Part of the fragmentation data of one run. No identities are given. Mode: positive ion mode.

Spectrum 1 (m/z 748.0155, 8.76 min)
data <- data.frame(MZ = c(87.050, 99.083, 103.044, 115.079, 117.097, 157.109, 175.137, 176.139, 186.131, 233.177, 244.170, 313.199, 375.198, 389.257, 433.245, 447.297, 491.283, 549.336, 607.371, 621.426, 665.412, 723.437, 744.510, 744.845, 745.181, 745.517, 745.850, 746.179),
  I = c(9, 12, 9, 13, 26, 17, 28, 8, 10, 12, 8, 12, 7, 16, 12, 17, 13, 14, 17, 10, 10, 8, 15, 82, 100, 64, 41, 19))

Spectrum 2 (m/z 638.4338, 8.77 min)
data <- data.frame(MZ = c(81.039, 87.050, 89.067, 99.085, 108.090, 115.078, 117.096, 133.091, 157.109, 175.136, 177.116, 233.177, 313.202, 389.254, 447.296, 448.299, 481.269, 487.318, 505.339, 563.380, 597.347, 600.373, 621.414, 635.415, 636.075, 636.165, 636.420, 638.424),
  I = c(26, 31, 40, 25, 24, 34, 79, 45, 22, 80, 39, 43, 45, 89, 100, 23, 40, 21, 69, 46, 26, 24, 39, 41, 24, 35, 26, 22))

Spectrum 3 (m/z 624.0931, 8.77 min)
data <- data.frame(MZ = c(99.085, 115.081, 117.096, 133.090, 151.078, 175.139, 177.115, 233.178, 331.215, 371.241, 389.247, 437.237, 447.296, 477.987, 491.317, 505.325, 540.001, 553.325, 563.377, 611.359, 620.749, 621.406, 621.972, 622.029),
  I = c(10, 9, 30, 16, 7, 19, 10, 18, 7, 7, 9, 7, 16, 7, 8, 11, 12, 7, 8, 10, 12, 18, 7, 100))

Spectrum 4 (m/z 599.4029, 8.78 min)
data <- data.frame(MZ = c(99.086, 103.045, 117.095, 133.093, 157.119, 175.138, 313.199, 331.207, 371.241, 389.257, 447.289, 483.284, 505.336, 563.377, 595.330, 596.058, 596.393, 596.730, 596.885, 597.054, 597.386),
  I = c(15, 17, 14, 15, 11, 20, 11, 18, 15, 31, 10, 11, 18, 14, 13, 68, 100, 32, 21, 21, 15))

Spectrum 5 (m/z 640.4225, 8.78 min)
data <- data.frame(MZ = c(89.064, 99.085, 103.044, 115.080, 117.096, 133.090, 157.125, 175.135, 313.199, 331.205, 371.237, 389.245, 447.294, 481.270, 505.338, 506.348, 513.319, 563.372, 564.378, 597.350, 621.417, 637.397, 637.681, 637.929, 638.073, 638.409, 638.446, 640.420),
  I = c(4, 4, 5, 6, 12, 7, 6, 10, 4, 4, 5, 7, 13, 5, 9, 4, 5, 7, 4, 5, 5, 6, 8, 4, 5, 4, 5, 100))

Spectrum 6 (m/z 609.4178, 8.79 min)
data <- data.frame(MZ = c(87.051, 99.084, 115.080, 117.096, 133.092, 157.126, 175.135, 177.113, 233.176, 313.201, 349.183, 361.219, 371.243, 377.216, 389.253, 419.249, 447.299, 470.302, 493.290, 498.311, 505.338, 563.378, 565.357, 567.332, 581.317, 582.351, 606.390, 607.402),
  I = c(40, 26, 34, 100, 44, 22, 32, 25, 35, 23, 27, 30, 25, 27, 53, 21, 48, 22, 28, 23, 47, 25, 23, 22, 33, 22, 25, 34))

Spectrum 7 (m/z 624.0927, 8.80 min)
data <- data.frame(MZ = c(99.086, 115.082, 117.095, 133.091, 144.082, 157.109, 166.097, 175.137, 177.117, 233.179, 313.202, 331.214, 371.247, 389.253, 433.261, 437.238, 447.296, 462.781, 491.309, 496.328, 505.336, 520.325, 540.005, 563.377, 611.363, 612.380, 621.416, 622.030),
  I = c(11, 14, 37, 14, 14, 16, 13, 24, 19, 10, 17, 18, 12, 34, 10, 16, 28, 10, 11, 9, 21, 9, 18, 18, 14, 9, 24, 100))

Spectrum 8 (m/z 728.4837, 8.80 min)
data <- data.frame(MZ = c(87.050, 99.086, 108.092, 115.081, 117.058, 117.097, 133.094, 137.112, 157.110, 157.126, 175.138, 186.110, 186.129, 233.180, 291.220, 331.179, 389.222, 389.254, 447.254, 447.292, 505.335, 563.341, 564.343, 621.413, 679.429, 703.468, 703.790, 728.482),
  I = c(2, 2, 3, 3, 2, 10, 2, 2, 3, 5, 5, 2, 3, 4, 2, 2, 4, 6, 2, 5, 5, 5, 2, 3, 4, 2, 2, 100))

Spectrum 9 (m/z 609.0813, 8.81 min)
data <- data.frame(MZ = c(87.047, 89.063, 117.095, 133.090, 157.126, 166.096, 175.134, 177.117, 233.177, 313.200, 347.207, 371.243, 389.248, 390.261, 393.214, 447.296, 449.272, 467.310, 498.314, 505.336, 509.293, 548.354, 549.358, 563.381, 581.344, 595.372, 606.393, 606.742),
  I = c(26, 31, 76, 59, 43, 26, 50, 37, 43, 26, 28, 29, 49, 29, 28, 100, 23, 27, 44, 62, 46, 25, 34, 44, 27, 23, 42, 31))

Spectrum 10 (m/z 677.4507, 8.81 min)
data <- data.frame(MZ = c(89.064, 99.089, 115.080, 117.097, 131.075, 133.092, 144.082, 157.128, 175.138, 313.208, 331.222, 389.245, 403.242, 447.296, 476.300, 497.351, 505.334, 641.439, 641.936, 642.458, 674.089, 674.448, 674.767, 675.095, 675.425, 677.447),
  I = c(7, 8, 5, 21, 9, 9, 5, 13, 19, 7, 5, 9, 7, 15, 5, 5, 6, 26, 13, 5, 5, 24, 6, 9, 7, 100))

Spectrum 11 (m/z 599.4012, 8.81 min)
data <- data.frame(MZ = c(87.050, 103.043, 115.081, 117.095, 133.090, 157.130, 175.135, 233.178, 363.163, 389.255, 411.384, 447.287, 483.294, 483.786, 505.339, 563.374, 596.061, 596.393, 596.732, 597.063, 597.398, 597.739),
  I = c(10, 11, 8, 19, 13, 14, 11, 10, 7, 16, 6, 13, 9, 6, 15, 10, 98, 100, 85, 16, 20, 6))

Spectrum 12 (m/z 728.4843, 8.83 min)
data <- data.frame(MZ = c(87.049, 99.087, 108.091, 115.082, 117.060, 117.096, 157.109, 157.127, 175.136, 186.127, 233.176, 255.160, 291.222, 313.204, 331.212, 371.243, 389.221, 389.251, 447.259, 447.299, 505.320, 563.372, 621.382, 679.436, 699.482, 699.979, 703.468, 728.482),
  I = c(2, 3, 2, 2, 2, 4, 2, 2, 4, 2, 4, 1, 1, 2, 3, 1, 2, 3, 4, 3, 3, 4, 3, 2, 2, 2, 2, 100))

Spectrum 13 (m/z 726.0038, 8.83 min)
data <- data.frame(MZ = c(99.085, 108.091, 115.081, 117.060, 117.096, 133.090, 157.128, 175.098, 175.137, 186.129, 233.180, 255.160, 313.205, 331.214, 389.218, 389.254, 447.258, 447.294, 448.264, 505.303, 505.334, 563.343, 621.400, 679.430, 699.484, 699.975, 722.497, 723.466),
  I = c(23, 14, 20, 15, 100, 22, 21, 13, 63, 28, 32, 12, 18, 30, 25, 35, 40, 23, 16, 17, 21, 23, 29, 29, 20, 19, 44, 14))

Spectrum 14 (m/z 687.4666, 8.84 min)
data <- data.frame(MZ = c(87.050, 115.078, 117.096, 133.093, 144.086, 157.127, 166.094, 175.135, 177.116, 233.178, 389.253, 404.255, 405.248, 407.226, 439.283, 448.281, 451.258, 463.288, 507.313, 535.347, 537.327, 563.378, 623.400, 625.374, 630.101, 684.441, 685.215, 685.430),
  I = c(32, 55, 74, 86, 31, 64, 41, 100, 70, 47, 50, 29, 31, 36, 30, 39, 29, 31, 42, 31, 33, 35, 41, 30, 38, 31, 44, 41))

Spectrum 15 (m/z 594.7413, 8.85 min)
data <- data.frame(MZ = c(81.038, 89.065, 99.085, 115.082, 117.096, 133.091, 175.134, 233.178, 255.163, 313.206, 331.193, 331.214, 349.185, 371.244, 389.252, 407.229, 418.253, 429.285, 447.287, 465.266, 476.288, 505.337, 506.348, 537.298, 563.369, 581.351, 591.382, 592.385),
  I = c(19, 33, 26, 47, 43, 56, 31, 29, 20, 33, 20, 26, 47, 35, 100, 20, 19, 23, 80, 30, 20, 71, 20, 19, 34, 28, 24, 24))

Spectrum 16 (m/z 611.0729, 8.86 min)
data <- data.frame(MZ = c(87.051, 115.079, 117.097, 133.089, 157.105, 175.137, 233.180, 313.203, 331.215, 371.246, 382.234, 382.732, 389.255, 393.215, 411.244, 440.278, 440.767, 447.296, 451.255, 469.289, 498.316, 505.337, 563.380, 567.339, 568.341, 608.378, 609.375, 611.070),
  I = c(7, 5, 10, 6, 4, 8, 4, 9, 4, 4, 5, 5, 12, 9, 4, 5, 5, 12, 5, 5, 7, 10, 14, 6, 4, 4, 6, 100))

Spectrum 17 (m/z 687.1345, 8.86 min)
data <- data.frame(MZ = c(99.087, 115.082, 117.097, 133.091, 157.109, 157.126, 166.094, 175.137, 177.119, 186.130, 233.180, 371.241, 389.248, 405.252, 410.264, 433.279, 447.293, 549.348, 599.382, 629.754, 630.095, 653.414, 683.431, 684.110, 684.452, 684.959, 685.220, 685.465),
  I = c(38, 24, 100, 61, 26, 31, 19, 28, 32, 21, 16, 18, 19, 22, 17, 19, 30, 18, 17, 44, 19, 19, 20, 16, 41, 17, 25, 40))

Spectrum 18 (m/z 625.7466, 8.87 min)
data <- data.frame(MZ = c(87.050, 103.046, 115.080, 117.095, 175.136, 233.175, 371.243, 389.259, 447.296, 462.292, 487.328, 495.285, 505.328, 506.308, 520.328, 563.373, 611.361, 621.424, 622.031, 622.427, 623.039, 623.711, 624.037, 625.745),
  I = c(15, 7, 11, 8, 17, 10, 9, 8, 11, 9, 7, 9, 7, 7, 10, 9, 9, 8, 13, 9, 12, 11, 18, 100))

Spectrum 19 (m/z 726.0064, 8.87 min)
data <- data.frame(MZ = c(87.051, 99.087, 109.096, 115.083, 117.096, 133.091, 157.111, 175.137, 186.115, 215.150, 233.180, 313.200, 371.246, 389.255, 447.277, 505.329, 538.525, 563.345, 563.381, 621.398, 622.399, 663.781, 664.107, 679.465, 721.996, 722.498, 722.999, 723.495),
  I = c(11, 12, 9, 10, 61, 11, 19, 41, 10, 12, 23, 10, 10, 17, 17, 20, 10, 12, 17, 12, 13, 9, 11, 12, 15, 100, 46, 25))

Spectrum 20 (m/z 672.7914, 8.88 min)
data <- data.frame(MZ = c(87.050, 89.067, 99.086, 115.079, 117.096, 133.091, 144.082, 157.128, 175.136, 177.118, 186.128, 233.178, 361.215, 389.255, 447.285, 477.312, 505.334, 549.364, 563.372, 614.743, 615.087, 653.419, 669.449, 669.769, 669.955, 670.457, 670.697, 670.957),
  I = c(6, 8, 8, 5, 11, 17, 6, 4, 8, 7, 5, 6, 4, 7, 7, 4, 6, 4, 4, 4, 6, 4, 23, 6, 19, 100, 4, 67))

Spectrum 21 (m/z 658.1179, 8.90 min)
data <- data.frame(MZ = c(89.066, 115.080, 117.097, 133.090, 144.079, 157.128, 166.095, 175.138, 177.116, 233.171, 305.165, 319.173, 389.252, 435.258, 447.292, 477.304, 479.281, 496.331, 505.342, 535.356, 567.331, 621.415, 623.405, 653.415, 654.763, 655.098, 655.435, 655.771),
  I = c(38, 59, 100, 55, 30, 35, 22, 61, 28, 32, 22, 22, 46, 22, 41, 22, 24, 21, 49, 24, 23, 29, 25, 23, 40, 25, 35, 27))

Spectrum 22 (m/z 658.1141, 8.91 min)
data <- data.frame(MZ = c(87.048, 89.067, 108.092, 115.080, 117.096, 133.090, 144.081, 157.125, 166.095, 175.137, 177.117, 233.179, 389.252, 429.272, 447.295, 463.291, 505.332, 509.293, 549.361, 563.378, 581.370, 621.417, 637.414, 639.399, 651.429, 654.771, 655.427, 655.944),
  I = c(31, 34, 35, 49, 84, 100, 30, 54, 52, 71, 48, 50, 73, 28, 58, 37, 53, 31, 32, 28, 32, 35, 34, 33, 37, 50, 53, 35))

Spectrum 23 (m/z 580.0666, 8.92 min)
data <- data.frame(MZ = c(87.050, 89.063, 117.095, 133.092, 157.126, 175.136, 197.123, 215.148, 299.142, 305.152, 313.201, 363.201, 371.249, 389.253, 396.242, 421.246, 425.264, 447.295, 454.283, 479.279, 505.335, 526.349, 537.328, 577.042, 577.356),
  I = c(18, 16, 26, 22, 19, 27, 19, 19, 100, 19, 32, 22, 19, 64, 16, 28, 21, 28, 23, 16, 34, 15, 26, 17, 24))

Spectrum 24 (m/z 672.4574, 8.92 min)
data <- data.frame(MZ = c(89.066, 99.086, 117.098, 133.091, 144.082, 157.127, 166.094, 175.138, 177.116, 233.178, 331.217, 371.237, 389.254, 419.251, 447.290, 505.337, 563.374, 593.378, 621.423, 641.377, 665.442, 669.100, 669.442, 669.771, 669.943, 670.090, 670.456, 670.706),
  I = c(8, 9, 20, 11, 7, 7, 7, 15, 8, 14, 8, 7, 8, 7, 12, 16, 12, 10, 11, 7, 7, 9, 25, 9, 11, 7, 100, 8))

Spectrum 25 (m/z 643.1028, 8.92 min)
data <- data.frame(MZ = c(81.037, 87.050, 89.067, 99.086, 103.044, 115.080, 117.096, 133.090, 157.129, 175.139, 177.114, 233.178, 377.216, 389.245, 403.251, 405.249, 432.270, 447.289, 493.298, 505.331, 507.310, 579.368, 609.380, 639.402, 640.090, 640.415, 640.754, 641.434),
  I = c(19, 27, 25, 28, 20, 27, 100, 63, 37, 63, 22, 42, 23, 20, 19, 18, 18, 27, 18, 34, 19, 25, 25, 27, 36, 62, 20, 36))

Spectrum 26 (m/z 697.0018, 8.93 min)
data <- data.frame(MZ = c(99.086, 115.081, 117.096, 133.090, 157.127, 175.137, 186.128, 215.151, 233.179, 291.219, 313.199, 331.213, 371.240, 389.253, 390.258, 429.285, 447.295, 448.300, 487.326, 505.337, 506.341, 563.379, 564.387, 621.426, 622.421, 679.464, 694.107, 695.431),
  I = c(31, 40, 100, 38, 30, 81, 34, 19, 47, 21, 23, 32, 27, 75, 24, 25, 73, 20, 19, 62, 18, 42, 26, 33, 18, 32, 19, 28))

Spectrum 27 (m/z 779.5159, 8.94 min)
data <- data.frame(MZ = c(87.051, 99.086, 103.044, 115.081, 117.096, 157.108, 157.126, 175.136, 186.128, 215.148, 233.179, 313.201, 331.211, 389.257, 409.270, 447.292, 505.334, 525.354, 547.367, 549.328, 563.376, 607.368, 621.419, 665.407, 723.448, 724.466, 737.509, 779.518),
  I = c(4, 3, 2, 4, 14, 4, 4, 9, 6, 3, 4, 3, 3, 6, 4, 4, 5, 3, 3, 3, 4, 4, 3, 4, 3, 3, 4, 100))

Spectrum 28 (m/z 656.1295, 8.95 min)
data <- data.frame(MZ = c(87.047, 89.065, 99.086, 115.081, 117.096, 133.091, 175.138, 177.120, 313.207, 331.207, 371.235, 389.256, 397.238, 445.275, 447.293, 454.289, 481.261, 505.337, 539.313, 541.342, 564.379, 597.340, 621.425, 630.404, 630.745, 653.392, 654.091, 654.422),
  I = c(35, 29, 36, 45, 100, 70, 51, 26, 37, 35, 36, 78, 30, 28, 87, 27, 38, 53, 45, 28, 40, 42, 51, 28, 25, 30, 40, 56))

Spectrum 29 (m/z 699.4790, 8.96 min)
data <- data.frame(MZ = c(87.051, 117.097, 157.109, 175.137, 184.076, 186.129, 215.150, 233.178, 255.163, 313.203, 331.212, 371.244, 389.253, 390.257, 447.293, 448.299, 487.329, 505.339, 506.342, 563.377, 564.383, 621.416, 622.431, 679.463, 695.976, 696.217, 696.468, 699.479),
  I = c(2, 7, 3, 5, 2, 3, 1, 4, 1, 3, 3, 2, 8, 2, 8, 3, 1, 8, 2, 6, 2, 4, 2, 3, 1, 2, 2, 100))

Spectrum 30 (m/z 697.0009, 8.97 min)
data <- data.frame(MZ = c(81.038, 87.050, 99.086, 108.090, 117.096, 133.090, 157.107, 157.127, 175.137, 186.127, 215.151, 233.178, 255.160, 313.202, 331.210, 371.239, 389.253, 390.255, 447.298, 505.337, 506.341, 563.377, 621.419, 679.460, 680.462, 693.444, 693.787, 694.455),
  I = c(12, 18, 14, 17, 100, 23, 19, 29, 50, 21, 11, 35, 14, 22, 19, 14, 44, 14, 60, 50, 16, 46, 36, 32, 11, 17, 19, 11))

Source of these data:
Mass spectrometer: impact
Study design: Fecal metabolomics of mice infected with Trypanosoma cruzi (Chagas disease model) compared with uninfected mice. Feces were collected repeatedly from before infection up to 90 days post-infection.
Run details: method: LC-MS C18 positive ESI, maXis Impact; run type: pooled QC
Tags: Chagas, fecal, Trypanosoma cruzi
Repository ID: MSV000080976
